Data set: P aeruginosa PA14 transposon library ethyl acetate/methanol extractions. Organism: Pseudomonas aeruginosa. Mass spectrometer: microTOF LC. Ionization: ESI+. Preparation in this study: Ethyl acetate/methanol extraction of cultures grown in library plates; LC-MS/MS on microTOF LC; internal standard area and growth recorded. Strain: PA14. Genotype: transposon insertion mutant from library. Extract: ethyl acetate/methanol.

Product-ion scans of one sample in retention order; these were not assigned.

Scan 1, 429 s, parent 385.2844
mass	Relative intensity
102.0167	36.5
118.9770	8.6
160.9991	74.6
161.9987	5.9
162.9929	9.3
273.1246	100.0
274.1250	15.2
275.1206	5.9

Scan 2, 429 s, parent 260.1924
mass	Relative intensity
130.0753	4.9
131.0732	4.5
133.0551	5.3
146.0652	11.2
147.0697	11.2
158.1148	5.3
159.0705	23.6
172.0772	9.4
175.0663	100.0
176.0740	4.7
186.0640	18.7
188.0730	10.6
189.0820	7.9
198.0919	5.9
200.0705	5.7
218.1980	6.7
242.1634	5.1
258.1836	10.8

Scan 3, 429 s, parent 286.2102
mass	Relative intensity
105.0385	6.8
130.0681	5.7
146.0633	15.8
147.0685	16.5
160.0765	7.5
162.0584	9.5
174.0545	16.7
175.0670	79.3
176.0719	26.8
181.0700	7.9
184.0758	6.6
186.0600	100.0
187.0590	22.8
188.0732	27.0
198.0892	11.2
199.1070	9.0
201.0858	7.5
202.0903	11.9

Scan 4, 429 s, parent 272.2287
mass	Relative intensity
92.0555	13.3
130.0681	13.7
142.0730	13.7
147.0698	10.6
158.0587	11.5
159.0689	100.0
170.0665	10.2
172.0777	34.5
173.0862	17.7
175.0613	21.2
183.0771	9.7
184.0802	45.1
185.0870	49.6
186.0854	11.9
188.0788	11.1
198.0919	17.3
250.8397	13.7
270.1901	91.1

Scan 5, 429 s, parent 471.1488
mass	Relative intensity
116.0642	3.2
172.1195	19.7
173.1140	3.2
231.1232	4.5
259.2375	4.4
269.0267	5.4
286.0362	3.4
287.0181	3.4
383.1720	3.5
385.1584	3.4
468.4694	5.3
469.3855	100.0

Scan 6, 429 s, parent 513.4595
mass	Relative intensity
172.1258	58.3
255.1588	58.3
258.1542	100.0
260.1690	61.1
302.1583	66.7
339.1004	52.8
481.2200	55.6
499.2987	91.7
510.4845	86.1
511.5508	55.6

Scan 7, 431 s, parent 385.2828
mass	Relative intensity
102.0156	29.9
103.0172	5.0
126.0429	5.9
160.9090	8.2
160.9996	100.0
161.9980	4.3
162.9963	6.1
214.1411	4.6
231.0952	5.2
250.7299	4.6
273.1240	90.7
274.1244	13.0
275.1273	5.6
285.0359	4.6
310.1003	5.2
381.6780	4.8
382.3061	5.2
383.2874	12.4

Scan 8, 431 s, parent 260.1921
mass	Relative intensity
92.0559	5.6
133.0589	7.1
144.1095	5.4
146.0609	14.5
147.0712	29.2
159.0713	20.5
160.0745	5.4
162.0592	4.2
174.0555	4.4
175.0676	100.0
176.0737	7.4
180.0859	5.4
186.0532	17.1
188.0761	6.4
189.0816	8.3
202.0962	4.7
208.0751	7.4
258.1562	7.3

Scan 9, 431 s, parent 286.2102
mass	Relative intensity
146.0620	24.0
158.0628	14.0
159.0613	10.0
160.0854	9.7
173.0865	12.3
175.0680	96.0
176.0696	25.3
186.0585	100.0
187.0604	19.0
188.0753	61.7
189.0829	10.0
198.1038	12.0
200.0802	9.0
202.0994	19.3
204.0947	11.0
211.1018	11.0
258.1418	11.0
284.3329	15.7

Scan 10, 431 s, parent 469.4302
mass	Relative intensity
116.0629	16.9
172.1198	100.0
185.1159	15.0
259.1772	18.8
260.1633	16.9
284.0145	19.4
284.2509	25.0
286.0437	13.1
368.3780	30.6
394.3719	15.0
428.3132	13.1
429.3163	13.8

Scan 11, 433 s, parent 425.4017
mass	Relative intensity
173.0889	16.5
255.2505	13.5
270.1990	11.2
332.9778	17.6
355.2279	14.7
365.2404	24.7
380.2704	15.3
392.2590	12.9
407.3047	23.5
408.2883	11.8
422.2253	15.3
423.3257	100.0

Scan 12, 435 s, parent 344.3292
mass	Relative intensity
189.0819	9.9
202.1313	14.8
230.1562	31.9
231.1521	19.8
232.1737	11.4
244.1711	16.0
245.1841	11.4
286.2258	11.4
291.9960	11.8
314.2486	26.2
315.2495	10.3
328.2680	100.0
329.2732	64.3
330.2706	22.1
331.2931	10.6
337.3652	10.6
341.3694	9.9
342.2521	23.2

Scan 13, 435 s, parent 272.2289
mass	Relative intensity
144.0552	12.5
146.0710	6.3
159.0731	49.5
166.0670	6.9
168.0855	25.8
172.0789	20.5
173.0833	26.4
175.0686	9.9
176.0701	8.9
184.0752	100.0
185.0850	30.7
186.0911	9.2
227.1382	8.3
231.1327	6.6
268.1804	8.9
270.1916	76.6

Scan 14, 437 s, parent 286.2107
mass	Relative intensity
90.0973	5.2
128.0485	7.5
146.0610	30.6
147.0754	12.8
159.0769	14.7
162.0593	13.8
172.0765	8.2
174.0664	14.7
175.0672	70.1
176.0696	7.0
186.0607	100.0
187.0618	16.4
188.0778	14.3
198.0930	6.6
200.0807	17.8
202.0883	6.8
217.0988	5.6
222.1431	6.3

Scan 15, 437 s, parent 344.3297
mass	Relative intensity
118.0944	20.0
175.0701	15.5
187.0637	19.4
189.0830	18.1
230.1563	18.1
245.1695	17.4
246.1786	14.8
282.2769	20.0
287.2355	17.4
313.2512	18.7
315.2513	18.7
317.1100	18.1
326.2673	16.8
328.2722	100.0
329.2711	60.0
330.2735	17.4
342.2503	17.4
342.3377	16.8

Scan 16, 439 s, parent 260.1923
mass	Relative intensity
93.0616	10.4
118.0736	7.4
130.0687	22.7
146.0596	6.7
147.0705	26.7
157.0993	9.5
159.0728	24.2
169.0713	9.8
172.0793	12.3
175.0655	100.0
176.0740	16.3
183.0835	6.4
186.0598	8.9
187.1683	8.0
188.0755	38.0
200.0806	6.7
202.0962	8.6
258.1572	9.8

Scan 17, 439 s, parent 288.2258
mass	Relative intensity
116.0736	8.7
146.0651	12.6
147.0750	12.6
154.0702	7.7
159.0708	7.1
162.0552	7.7
172.0765	8.2
175.0695	97.3
176.0742	15.6
186.0571	86.6
188.0779	30.1
198.0929	12.6
200.0715	12.6
201.1730	8.7
202.0898	13.9
215.0936	9.6
230.1853	7.9
286.1902	100.0

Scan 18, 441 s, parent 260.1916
mass	Relative intensity
129.0602	12.0
130.0687	11.4
131.0665	18.5
147.0772	23.9
158.0663	34.8
159.0687	38.0
173.0813	13.6
174.0639	21.2
175.0683	100.0
176.0711	10.9
177.0790	15.8
177.9878	11.4
186.0604	31.5
188.0763	79.9
189.0858	29.9
200.0715	14.7
201.0736	23.4
258.2955	14.7

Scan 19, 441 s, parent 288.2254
mass	Relative intensity
115.0595	9.3
117.0646	10.4
146.0673	13.4
147.0782	7.1
151.1332	8.7
175.0664	56.4
183.0663	7.4
186.0598	100.0
187.0672	9.5
188.0821	25.3
190.0835	8.5
199.0990	9.5
201.0826	13.1
202.0872	7.9
214.0945	7.6
241.1044	8.2
271.1966	8.7
286.1841	70.3

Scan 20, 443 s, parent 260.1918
mass	Relative intensity
147.0729	17.3
159.0713	15.7
160.0693	11.0
161.0546	9.1
173.0898	10.4
175.0647	100.0
176.0773	16.0
186.0538	6.6
188.0756	13.8
198.1109	7.9
258.1809	10.1

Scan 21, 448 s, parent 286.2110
mass	Relative intensity
146.0707	13.5
156.0942	9.8
158.0594	9.8
159.0733	14.0
162.0587	61.9
172.0888	14.0
174.0734	18.6
175.0662	100.0
183.0748	10.2
184.1025	17.2
185.0811	9.8
186.0589	92.1
187.0636	12.1
188.0840	29.3
198.0928	13.0
200.0748	15.8
216.1418	13.5
284.1970	17.2

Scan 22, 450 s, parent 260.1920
mass	Relative intensity
146.0669	7.8
147.0707	22.8
162.0548	8.6
175.0663	100.0
176.0733	12.7
186.0619	7.1
188.0758	14.6
200.9917	11.6
202.0956	10.8
258.1821	7.1

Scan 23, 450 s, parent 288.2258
mass	Relative intensity
134.1046	12.3
144.0862	17.9
146.0746	17.0
147.0688	18.4
156.0859	15.1
159.0784	12.7
160.1172	10.9
161.0542	14.2
175.0662	77.4
176.0621	16.0
184.0809	12.3
186.0557	100.0
187.0631	12.3
188.0802	12.3
198.0924	28.8
200.1521	11.3
202.0956	26.9
286.1801	84.0

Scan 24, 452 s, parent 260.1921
mass	Relative intensity
146.0666	21.8
147.0698	17.5
159.0753	35.4
160.0604	17.5
162.0630	12.1
174.0546	11.6
175.0665	100.0
182.0749	11.6
184.0758	16.0
186.0647	14.6
187.0627	10.2
187.9792	14.6
189.0820	33.0
219.9528	17.0
245.1184	14.1
258.1468	20.9

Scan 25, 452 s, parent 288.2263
mass	Relative intensity
133.0803	6.5
147.0698	23.3
156.0856	7.4
158.0623	8.8
159.0729	14.8
160.0765	5.7
174.0616	8.8
175.0667	100.0
176.0702	5.7
177.0782	7.4
183.0654	5.7
186.0588	56.2
188.0794	30.7
189.0856	6.8
200.0705	8.2
202.0952	8.5
286.1844	67.6

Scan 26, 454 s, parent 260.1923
mass	Relative intensity
143.0772	16.6
146.0603	51.7
147.0719	41.5
159.0776	19.5
162.0580	24.9
170.0660	14.6
175.0683	100.0
176.0697	24.4
186.0615	8.3
188.0692	16.1
189.0838	25.9
258.1522	13.7

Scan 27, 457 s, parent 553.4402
mass	Relative intensity
216.1020	4.0
246.1959	3.5
263.2040	3.5
269.1924	4.0
286.1824	10.9
288.2054	3.2
297.3303	4.0
313.1816	100.0
314.0944	3.2
314.1890	19.1
319.1302	3.5
355.2256	3.5
371.0641	4.7
393.2797	4.5
452.6945	4.8
550.6093	3.8
551.3873	3.7
551.6384	6.0

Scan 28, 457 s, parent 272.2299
mass	Relative intensity
145.0506	25.5
159.0690	67.0
160.0715	19.8
167.0862	26.4
167.9524	18.9
168.0797	46.2
171.0727	21.7
172.0792	36.8
173.0795	27.4
175.0627	32.1
184.0813	78.3
185.0915	30.2
186.0783	30.2
198.0997	25.5
270.1836	100.0

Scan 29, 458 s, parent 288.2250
mass	Relative intensity
108.0841	9.9
129.0733	5.7
130.0673	10.2
133.0501	9.1
146.0349	7.0
147.0715	11.7
159.0764	11.7
162.0843	8.3
175.0664	51.8
176.0642	12.2
186.0580	37.8
187.0529	9.9
188.0770	20.8
200.0727	9.6
201.0753	9.6
202.0898	7.0
243.1250	6.0
286.1823	100.0

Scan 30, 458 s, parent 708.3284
mass	Relative intensity
299.0239	5.4
301.0273	8.2
317.0499	5.7
333.0412	5.2
383.0804	9.9
416.1020	5.4
421.0852	5.7
433.1088	12.3
463.0672	6.4
651.1895	16.3
653.2008	5.9
667.2324	100.0
667.7371	5.4
668.2351	27.1
669.2316	35.8
670.2187	11.5
671.2141	6.7
685.2453	5.2

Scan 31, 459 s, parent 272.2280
mass	Relative intensity
118.0792	9.2
159.0688	88.9
172.0755	65.4
173.0909	8.8
175.0670	18.9
184.0800	45.6
185.0806	13.4
186.0911	21.2
244.1897	14.3
270.1859	100.0

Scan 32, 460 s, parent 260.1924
mass	Relative intensity
130.0675	15.6
132.0962	11.4
146.0583	16.0
147.0703	12.6
159.0748	13.0
172.0916	12.2
175.0657	100.0
186.0672	15.3
188.0716	26.7
202.0853	8.0

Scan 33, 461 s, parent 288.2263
mass	Relative intensity
128.0689	7.9
146.0618	9.5
148.0602	7.4
159.0711	15.5
162.0605	16.6
172.0749	7.4
174.0623	7.4
175.0644	25.1
176.0650	10.4
184.0750	8.7
186.0560	33.0
187.0812	9.0
188.0659	19.9
189.0987	9.5
199.0972	10.1
201.0807	7.4
228.1472	16.6
286.1820	100.0

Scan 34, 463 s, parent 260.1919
mass	Relative intensity
105.0578	16.6
120.0828	18.9
146.0649	54.3
147.0667	36.0
161.0535	20.0
162.0662	17.1
172.0836	10.9
175.0677	100.0
176.0773	14.3
184.0840	12.6
188.0791	14.3
202.0857	13.7
216.1028	13.1
258.1672	13.7

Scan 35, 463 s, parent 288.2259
mass	Relative intensity
147.0694	6.1
148.0760	7.8
162.0581	6.1
172.0777	7.5
174.0626	14.1
175.0668	23.1
176.0733	8.6
177.0693	7.5
184.0813	6.3
185.0712	10.7
186.0649	44.7
188.0749	20.2
188.1449	11.5
189.0728	13.5
198.0915	7.2
199.0975	6.3
202.0820	7.5
286.1854	100.0

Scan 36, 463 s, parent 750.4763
mass	Relative intensity
147.0385	5.8
158.9732	3.2
226.9515	4.0
235.1323	3.5
267.1787	5.0
319.0517	4.5
386.9987	3.8
487.1799	4.7
582.3667	3.3
615.4967	4.8
617.5394	5.3
693.3500	11.2
694.3487	3.3
709.3801	100.0
709.6078	3.2
710.3857	28.8
711.3848	40.8
712.3929	7.0

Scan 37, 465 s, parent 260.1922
mass	Relative intensity
101.8619	13.4
146.0644	17.4
148.0820	11.4
158.0666	10.9
159.0725	24.9
162.0583	14.4
172.0839	13.9
174.9217	10.4
175.0649	100.0
186.0643	11.9
187.0626	14.9
188.0786	15.4
214.1160	9.5
230.1066	12.9
258.1566	17.9

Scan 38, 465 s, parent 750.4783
mass	Relative intensity
143.0852	4.2
353.0803	4.8
441.2961	3.1
557.1431	5.7
615.4738	5.7
653.3124	7.4
656.2871	3.2
693.3394	4.3
694.5161	3.1
705.7318	3.2
709.3813	100.0
710.3881	37.5
711.3889	23.0
712.2661	3.2
712.3906	11.0

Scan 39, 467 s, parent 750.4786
mass	Relative intensity
189.1610	9.3
226.9523	8.4
269.1105	4.8
314.1417	4.5
315.0688	5.8
489.2094	5.2
631.4138	4.8
653.3248	4.5
655.3086	4.5
693.3519	23.2
694.3721	3.7
709.3814	100.0
710.3816	56.7
711.3838	69.7
711.7057	4.5
711.8812	3.2
712.3772	25.8
713.3809	4.8

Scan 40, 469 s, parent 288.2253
mass	Relative intensity
146.0669	13.0
159.0623	10.4
160.0849	10.0
172.0843	20.0
175.0667	100.0
176.0790	8.2
186.0619	77.4
188.0805	17.8
200.0836	7.0
245.0689	7.0
286.1853	82.2

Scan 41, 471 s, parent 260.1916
mass	Relative intensity
133.0585	43.0
144.0479	38.0
147.0778	68.3
158.0708	29.1
161.0784	38.0
174.0634	25.3
175.0718	100.0
176.0706	29.1
188.0670	70.8
190.0917	25.3

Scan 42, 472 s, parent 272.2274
mass	Relative intensity
145.0518	23.9
159.0754	63.4
166.0756	23.1
168.0777	17.9
172.0838	30.6
175.0656	27.6
183.0658	26.1
184.0786	62.0
185.0833	32.8
186.0905	41.8
187.0626	11.9
189.0561	26.9
199.0984	17.9
202.0438	18.7
270.1924	100.0

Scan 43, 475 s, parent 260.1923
mass	Relative intensity
146.0667	13.6
147.0711	40.7
175.0663	100.0
186.0530	24.7
188.0711	12.3
189.0844	16.7
258.1791	24.7

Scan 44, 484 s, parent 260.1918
mass	Relative intensity
118.0668	8.7
119.0731	6.9
129.0603	6.9
130.0761	6.3
133.0517	6.1
146.0674	6.3
147.0719	16.1
148.0695	6.3
159.0775	22.8
162.0565	7.7
163.0636	5.8
172.0810	10.8
175.0683	100.0
176.0684	16.9
186.0616	16.7
187.0631	6.3
188.0764	26.5
200.1082	5.6

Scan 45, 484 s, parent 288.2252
mass	Relative intensity
132.0463	10.3
146.0619	27.6
158.0949	14.0
159.0710	36.4
173.0899	15.0
174.0640	14.0
175.0678	100.0
176.0790	11.7
184.0855	13.6
186.0658	27.6
187.0638	13.1
188.0752	16.8
198.0931	14.5
200.1078	13.6
201.0918	12.1
202.1007	10.8
234.0993	9.8
286.1921	80.8

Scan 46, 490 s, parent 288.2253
mass	Relative intensity
146.0658	21.7
147.0766	20.0
158.0659	17.8
159.0773	13.3
172.0868	12.8
175.0661	100.0
175.9848	10.6
176.0693	25.6
184.0835	10.6
186.0602	70.0
187.0645	23.9
188.0744	41.1
189.0723	19.4
190.0903	14.4
201.0715	15.0
214.0830	11.1
273.1182	11.7
286.1784	63.3

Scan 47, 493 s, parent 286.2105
mass	Relative intensity
144.0472	29.4
147.0675	13.4
149.1405	19.3
159.0726	14.3
171.0150	27.7
172.0790	29.4
174.0574	21.0
175.0668	53.8
176.0759	31.1
184.0753	36.1
186.0587	100.0
188.0778	22.7
189.0782	21.0
198.0949	38.6
214.1444	20.2
230.1255	16.8

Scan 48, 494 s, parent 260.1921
mass	Relative intensity
104.0479	21.2
130.0681	13.9
147.0755	33.8
154.9806	15.9
159.0573	21.9
160.0765	17.9
162.0584	29.8
173.0846	11.9
175.0679	100.0
177.0676	24.5
184.0758	16.6
186.0930	26.5
188.0754	35.8
204.1210	20.5
258.1713	13.2

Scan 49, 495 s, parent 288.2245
mass	Relative intensity
142.0654	19.9
146.0666	27.5
147.0775	12.9
158.0507	17.0
159.0701	14.6
172.0840	14.0
174.0572	19.3
175.0686	59.1
176.0747	15.2
186.0652	59.1
187.0609	26.3
188.0744	42.7
189.0908	11.1
203.0932	11.1
214.0934	13.5
263.0074	11.7
274.2268	14.6
286.1827	100.0

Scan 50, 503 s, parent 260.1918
mass	Relative intensity
147.0703	51.2
148.0769	24.0
159.0762	44.8
163.0667	30.4
175.0676	100.0
176.0756	19.2
186.0901	26.4
188.0724	28.8
189.0739	29.6
258.1466	16.0

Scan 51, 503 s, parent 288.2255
mass	Relative intensity
82.9487	11.5
132.0533	20.3
147.0703	27.5
148.0691	11.0
158.0593	14.8
159.0706	22.0
172.0763	29.7
174.0601	12.1
175.0683	50.0
176.0743	16.5
183.0746	19.2
186.0585	100.0
188.0808	13.2
198.0882	19.8
202.0959	27.5
249.1474	19.8
270.1789	16.5
286.1826	83.0

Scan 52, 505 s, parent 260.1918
mass	Relative intensity
116.0736	9.8
146.0634	5.6
147.0706	19.7
159.0719	18.1
162.0674	5.6
172.0766	5.6
174.1060	9.3
175.0656	100.0
176.0680	13.6
184.0768	5.6
186.0625	19.1
188.0765	20.7
202.0904	9.8
258.1522	5.8

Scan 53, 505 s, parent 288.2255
mass	Relative intensity
128.0557	13.4
129.0603	12.4
144.0560	11.3
146.0660	23.7
147.0713	12.0
172.0766	8.1
174.0640	12.4
175.0697	71.7
176.0656	21.2
184.0829	15.9
186.0592	80.5
187.0659	12.7
188.0723	23.3
189.0743	10.6
200.0897	8.8
201.0827	8.8
203.0943	8.1
286.1851	100.0

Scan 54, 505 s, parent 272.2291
mass	Relative intensity
132.0829	8.6
145.0854	9.3
146.0597	9.3
147.0706	10.9
159.0732	100.0
160.0693	7.0
162.8392	6.1
168.0823	10.2
169.0879	8.9
172.0818	47.3
174.0555	8.9
182.1103	9.3
183.0664	8.6
184.0826	45.7
185.0863	21.7
186.0932	9.3
199.0991	6.4
270.1929	73.8

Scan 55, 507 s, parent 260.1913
mass	Relative intensity
129.0592	11.7
130.0822	9.0
147.0693	16.9
157.0981	7.6
158.0662	7.9
160.0760	12.1
162.0579	13.8
172.0835	8.3
175.0656	100.0
176.0612	19.0
186.0684	14.1
187.0621	9.0
188.0748	12.8
189.0902	8.3
190.0731	10.0
202.0855	7.9
207.0999	9.3
258.1539	19.7

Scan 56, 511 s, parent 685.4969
mass	Relative intensity
210.1408	65.6
223.0761	65.6
385.1373	84.4
438.1863	65.6
441.0732	75.0
496.2659	62.5
552.3239	56.2
583.3279	87.5
607.4028	68.7
608.3929	100.0
665.4610	46.9
683.4476	93.7
